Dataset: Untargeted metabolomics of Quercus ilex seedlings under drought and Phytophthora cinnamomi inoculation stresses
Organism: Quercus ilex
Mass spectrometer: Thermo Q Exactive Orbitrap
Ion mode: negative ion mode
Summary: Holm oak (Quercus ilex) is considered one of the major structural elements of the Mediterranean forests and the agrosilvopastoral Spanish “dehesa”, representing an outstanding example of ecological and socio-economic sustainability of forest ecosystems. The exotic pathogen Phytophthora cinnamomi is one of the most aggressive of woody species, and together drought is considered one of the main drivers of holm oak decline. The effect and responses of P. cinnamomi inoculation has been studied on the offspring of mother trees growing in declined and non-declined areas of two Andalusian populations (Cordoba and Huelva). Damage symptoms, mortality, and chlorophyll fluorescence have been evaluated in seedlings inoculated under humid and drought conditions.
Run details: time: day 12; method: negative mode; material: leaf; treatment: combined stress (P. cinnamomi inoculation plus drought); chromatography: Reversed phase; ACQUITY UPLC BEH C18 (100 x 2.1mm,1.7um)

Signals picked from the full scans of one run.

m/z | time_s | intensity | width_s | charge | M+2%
659.1660 | 388 | 4.6e5 | 6 | - | -
403.1142 | 388 | 4.5e5 | 3 | - | -
501.1385 | 388 | 4.3e5 | 4 | - | -
313.0601 | 388 | 3.5e5 | 3 | - | -
653.2063 | 389 | 4.0e6 | 3 | 1 | -
287.0500 | 389 | 1.8e6 | 4 | - | -
607.2004 | 389 | 1.5e6 | 3 | - | -
485.3342 | 389 | 1.4e6 | 3 | - | -
317.0404 | 389 | 1.4e6 | 3 | - | -
401.0486 | 389 | 1.2e6 | 3 | - | -
575.1905 | 389 | 1.2e6 | 3 | - | -
637.1900 | 389 | 1.2e6 | 3 | - | -
671.1647 | 389 | 9.2e5 | 3 | - | -
561.2160 | 389 | 8.2e5 | 14 | 1 | -
281.0341 | 389 | 7.8e5 | 3 | - | -
295.0585 | 389 | 7.4e5 | 3 | - | -
339.0221 | 389 | 6.6e5 | 3 | - | -
243.1235 | 389 | 5.4e5 | 3 | - | -
355.0382 | 389 | 5.3e5 | 3 | - | -
493.2289 | 389 | 2.4e6 | 7 | 1 | -
315.0145 | 389 | 2.2e6 | 4 | 1 | -
495.1871 | 389 | 1.9e6 | 4 | 1 | -
497.1652 | 389 | 1.6e6 | 5 | - | -
525.2181 | 389 | 1.3e6 | 7 | 1 | -
553.3214 | 389 | 1.2e6 | 3 | - | -
775.2813 | 389 | 1.1e6 | 6 | 1 | -
437.1663 | 389 | 7.6e5 | 3 | - | -
527.1532 | 389 | 5.9e5 | 4 | - | -
645.2539 | 389 | 5.6e5 | 6 | - | -
597.1794 | 389 | 4.8e5 | 4 | - | -
421.2805 | 390 | 2.6e6 | 4 | 1 | -
145.0868 | 390 | 2.5e6 | 3 | - | -
547.2392 | 390 | 1.6e6 | 7 | 1 | -
551.2705 | 390 | 1.3e6 | 4 | 1 | -
209.0792 | 390 | 1.2e6 | 3 | - | -
591.2284 | 390 | 7.0e5 | 8 | - | -
357.1552 | 390 | 6.8e5 | 3 | - | -
813.2973 | 390 | 6.2e5 | 4 | 1 | -
367.1525 | 390 | 6.2e5 | 3 | - | -
537.1971 | 390 | 5.8e5 | 5 | - | -
347.1707 | 391 | 2.3e6 | 11 | 1 | -
354.2394 | 391 | 2.1e6 | 3 | - | -
637.2340 | 391 | 1.1e6 | 3 | - | -
791.2770 | 391 | 1.1e6 | 8 | 1 | -
521.2234 | 391 | 1.1e6 | 4 | 1 | -
745.2705 | 391 | 1.0e6 | 8 | 1 | -
375.2745 | 391 | 5.2e5 | 4 | - | -
415.1583 | 391 | 5.0e5 | 6 | - | -
505.1718 | 391 | 4.9e5 | 3 | - | -
369.2178 | 391 | 4.8e5 | 3 | - | -
91.4603 | 391 | 3.6e5 | 7 | - | -
539.2339 | 392 | 1.3e6 | 5 | 1 | -
517.1910 | 392 | 1.2e6 | 5 | - | -
443.1554 | 392 | 5.8e5 | 6 | - | -
643.2036 | 392 | 5.0e5 | 3 | - | -
857.3003 | 392 | 4.8e5 | 5 | 1 | -
795.4325 | 393 | 3.9e6 | 4 | 1 | 14
497.2236 | 393 | 2.7e6 | 4 | 1 | -
181.0505 | 393 | 2.3e6 | 3 | 1 | -
677.4921 | 393 | 2.1e6 | 3 | 1 | -
859.4763 | 393 | 1.2e6 | 4 | 1 | -
565.2103 | 393 | 8.6e5 | 3 | 1 | -
843.4621 | 393 | 7.5e5 | 4 | 1 | -
87.9463 | 393 | 7.2e5 | 4 | - | -
87.9446 | 393 | 7.0e5 | 3 | - | -
853.4586 | 393 | 6.6e5 | 3 | - | -
180.8782 | 393 | 5.8e5 | 3 | - | -
80.6149 | 393 | 5.6e5 | 3 | - | -
740.4921 | 394 | 3.3e6 | 6 | 1 | 13
481.1713 | 394 | 1.7e6 | 4 | 1 | -
417.1763 | 394 | 1.5e6 | 4 | - | -
789.4802 | 394 | 1.3e6 | 5 | 1 | -
80.5018 | 394 | 1.2e6 | 3 | - | -
475.1611 | 394 | 6.8e5 | 7 | - | -
593.2059 | 394 | 5.1e5 | 3 | - | -
481.1922 | 394 | 4.1e5 | 4 | - | -
385.1267 | 394 | 1.7e6 | 4 | - | -
328.0248 | 394 | 9.0e5 | 3 | - | -
627.1352 | 394 | 8.6e5 | 2 | - | -
633.2545 | 394 | 8.3e5 | 3 | 1 | -
679.2597 | 394 | 7.8e5 | 3 | - | -
497.2028 | 394 | 7.1e5 | 4 | 1 | -
171.1025 | 394 | 6.8e5 | 5 | - | -
577.2497 | 394 | 5.3e5 | 6 | - | -
377.1190 | 395 | 1.2e6 | 3 | - | -
511.2180 | 395 | 8.2e5 | 4 | - | -
379.1972 | 395 | 8.2e5 | 4 | - | -
481.2287 | 395 | 7.7e5 | 4 | 1 | -
657.2178 | 395 | 6.7e5 | 3 | - | -
407.1086 | 395 | 6.0e5 | 3 | - | -
557.0906 | 395 | 5.1e5 | 3 | - | -
713.2633 | 395 | 4.0e5 | 3 | - | -
453.1742 | 396 | 3.4e6 | 4 | 1 | -
512.2034 | 396 | 1.2e6 | 5 | - | -
407.1709 | 396 | 1.2e6 | 3 | - | -
451.1820 | 396 | 9.4e5 | 3 | - | -
469.1926 | 396 | 9.2e5 | 5 | - | -
498.2434 | 396 | 6.0e5 | 4 | - | -
753.5134 | 396 | 5.5e5 | 3 | - | -
509.2026 | 396 | 4.6e5 | 8 | - | -
